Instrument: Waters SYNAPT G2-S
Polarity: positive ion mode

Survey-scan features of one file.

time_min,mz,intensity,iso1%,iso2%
2.00,350.122,9.0e2,-,-
2.00,143.041,7.5e2,-,-
2.00,167.076,7.3e2,-,-
2.00,218.138,7.2e2,-,-
2.00,315.137,6.5e2,-,-
2.00,174.091,6.4e2,-,-
2.00,791.224,6.2e2,58,-
2.00,185.092,5.8e2,-,-
2.00,249.057,5.6e2,-,-
2.00,209.093,5.0e2,-,-
2.00,168.065,4.5e2,-,-
2.00,486.120,4.0e2,-,-
2.00,140.053,3.7e2,-,-
2.00,164.070,3.7e2,-,-
2.02,475.137,1.2e3,-,-
2.02,227.102,1.2e3,-,-
2.02,186.075,1.1e3,-,-
2.02,186.058,9.2e2,-,-
2.02,301.140,6.8e2,-,-
2.02,259.108,6.4e2,-,-
2.02,122.060,6.3e2,-,-
2.02,265.154,5.9e2,-,-
2.02,253.155,5.2e2,-,-
2.02,182.090,4.7e2,-,-
2.02,318.095,4.5e2,-,-
2.02,324.155,4.4e2,-,-
2.02,328.079,3.8e2,-,-
2.02,248.112,3.8e2,-,-
2.02,158.096,3.7e2,-,-
2.02,188.126,3.6e2,-,-
2.04,227.139,1.8e3,20,-
2.04,151.097,1.5e3,-,-
2.04,172.039,1.4e3,-,-
2.04,186.112,1.2e3,-,-
2.04,283.127,1.0e3,-,-
2.04,165.102,7.1e2,-,-
2.04,206.045,6.6e2,-,-
2.04,167.071,6.0e2,-,-
2.04,760.220,5.9e2,-,-
2.04,151.086,5.4e2,-,-
2.04,223.106,4.9e2,-,-
2.04,180.065,4.2e2,-,-
2.04,159.019,3.9e2,-,-
2.04,238.152,3.8e2,-,-
2.04,712.200,3.7e2,-,-
2.05,135.055,2.0e3,-,-
2.05,187.122,1.2e3,-,-
2.05,252.159,1.2e3,-,-
2.05,684.201,1.1e3,66,50
2.05,160.042,1.1e3,-,-
2.05,758.219,9.6e2,-,-
2.05,106.028,7.8e2,-,-
2.05,799.734,7.5e2,59,-
2.05,177.127,7.4e2,-,-
2.05,720.714,6.3e2,-,-
2.05,123.044,5.2e2,-,-
2.05,196.098,5.0e2,-,-
2.05,135.030,4.9e2,-,-
2.05,110.097,4.4e2,-,-
2.05,114.037,4.3e2,-,-
2.05,145.048,4.1e2,-,-
2.05,241.120,4.1e2,-,-
2.07,128.106,1.9e3,-,-
2.07,150.091,1.6e3,-,-
2.07,129.102,9.8e2,-,-
2.07,133.032,8.5e2,-,-
2.07,275.090,8.2e2,-,-
2.07,834.239,4.4e2,-,-
2.07,211.107,4.0e2,-,-
2.07,274.107,3.7e2,-,-
2.09,118.065,1.6e3,-,-
2.09,832.237,7.8e2,-,-
2.09,177.054,7.4e2,-,-
2.09,134.060,5.7e2,-,-
2.09,243.049,4.2e2,-,-
2.09,220.096,4.0e2,-,-
2.11,121.064,1.3e3,-,-
2.11,808.255,1.1e3,60,-
2.11,138.091,7.8e2,-,-
2.11,799.741,5.9e2,-,-
2.12,650.207,1.6e3,-,-
2.12,180.102,1.4e3,-,-
2.12,355.043,1.1e3,-,-
2.12,191.117,9.8e2,-,-
2.12,136.076,9.4e2,-,-
2.12,208.097,6.6e2,-,-
2.12,280.136,5.2e2,-,-
2.12,124.086,4.4e2,-,-
2.12,105.033,4.2e2,-,-
2.14,492.164,1.9e3,18,-
2.14,808.248,1.4e3,24,-
2.14,100.075,8.6e2,-,-
2.14,113.023,7.7e2,-,-
2.14,148.112,7.7e2,-,-
2.14,298.113,5.4e2,-,-
2.14,208.169,5.4e2,-,-
2.14,335.123,5.2e2,-,-
2.14,188.091,4.1e2,-,-
2.14,225.123,3.9e2,-,-
2.14,259.129,3.8e2,-,-
2.16,178.089,1.5e3,-,-
2.16,233.091,1.4e3,-,-
2.16,152.056,1.2e3,-,-
2.16,200.127,1.0e3,-,-
2.16,216.123,9.0e2,-,-
2.16,140.107,8.8e2,-,-
2.16,109.065,6.0e2,-,-
2.16,808.755,5.9e2,60,-
2.16,314.090,5.5e2,-,-
2.16,185.091,4.4e2,-,-
2.16,158.060,4.2e2,-,-
2.16,146.081,3.9e2,-,-
2.19,152.070,1.6e3,-,-
2.19,729.228,1.1e3,59,-
2.19,375.040,6.3e2,-,-
2.19,755.733,5.2e2,57,-
2.19,835.244,4.7e2,-,-
2.19,238.126,4.3e2,-,-
2.19,641.691,4.1e2,-,-
2.19,132.081,3.9e2,-,-
2.19,168.032,3.9e2,-,-
2.20,514.534,7.0e2,-,-
2.22,116.046,1.1e3,-,-
2.22,181.033,4.7e2,-,-
2.22,134.071,4.6e2,-,-
2.22,834.754,4.4e2,-,-
2.22,676.704,4.1e2,-,-
2.24,355.040,7.0e2,-,-
2.24,387.123,6.6e2,-,-
2.24,108.011,4.8e2,-,-
2.25,282.133,4.3e2,-,-
2.27,171.080,4.6e2,-,-
2.27,402.282,4.6e2,-,-
2.27,229.081,4.2e2,-,-
2.27,427.039,4.1e2,-,-
2.29,759.218,7.6e2,-,-
2.29,216.998,6.5e2,-,-
2.29,181.020,4.0e2,-,-
2.31,400.267,8.4e2,-,-
2.31,151.123,6.5e2,-,-
2.31,833.231,4.1e2,-,-
2.32,498.056,5.2e2,-,-
2.34,342.043,9.4e2,-,-
2.34,112.112,9.3e2,-,-
2.34,473.551,9.1e2,-,-
2.34,554.054,8.7e2,-,-
2.34,474.550,6.5e2,-,-
2.34,609.054,6.2e2,-,-
2.34,146.117,6.1e2,-,-
2.34,287.042,6.0e2,-,-
2.34,717.059,4.6e2,-,-
2.34,169.133,4.1e2,-,-
2.34,312.546,3.9e2,-,-
2.36,714.065,1.2e3,64,41
2.36,553.057,9.6e2,-,-
2.36,711.068,9.3e2,-,-
2.36,503.048,8.7e2,-,-
2.36,470.556,5.6e2,-,-
2.36,551.060,5.4e2,-,-
2.36,337.051,4.4e2,-,-
2.37,336.052,1.7e3,-,-
2.37,118.122,1.6e3,-,-
2.37,393.049,1.3e3,-,-
2.37,471.554,9.1e2,-,-
2.37,495.060,6.4e2,-,-
2.37,579.559,4.2e2,-,-
2.37,339.045,3.8e2,-,-
2.39,497.058,1.9e3,-,-
2.39,605.060,1.4e3,-,-
2.39,606.059,1.3e3,-,-
2.39,712.067,1.1e3,-,-
2.39,450.046,1.0e3,-,-
2.39,445.053,1.0e3,-,-
2.39,179.040,9.6e2,-,-
2.39,472.554,9.1e2,-,-
2.39,177.043,8.7e2,-,-
2.39,218.138,8.3e2,-,-
2.39,395.046,7.7e2,-,-
2.39,819.070,7.3e2,-,-
2.39,604.062,7.2e2,-,-
2.39,389.055,6.0e2,-,-
2.39,658.070,4.9e2,-,-
2.39,550.058,4.9e2,-,-
2.39,603.063,4.7e2,-,-
2.39,555.053,4.6e2,-,-
2.39,283.049,4.6e2,-,-
2.39,100.112,4.1e2,-,-
2.39,418.553,4.1e2,-,-
2.41,607.057,1.3e3,-,-
2.41,391.052,1.3e3,-,-
2.41,713.064,1.2e3,-,-
2.41,552.058,1.2e3,-,-
2.41,608.055,8.5e2,-,-
2.41,285.046,7.9e2,-,-
2.41,714.055,6.5e2,-,-
2.41,821.062,5.5e2,-,-
2.41,556.052,5.4e2,-,-
2.41,710.072,4.7e2,-,-
2.41,823.067,4.2e2,-,-
2.41,116.107,4.1e2,-,-
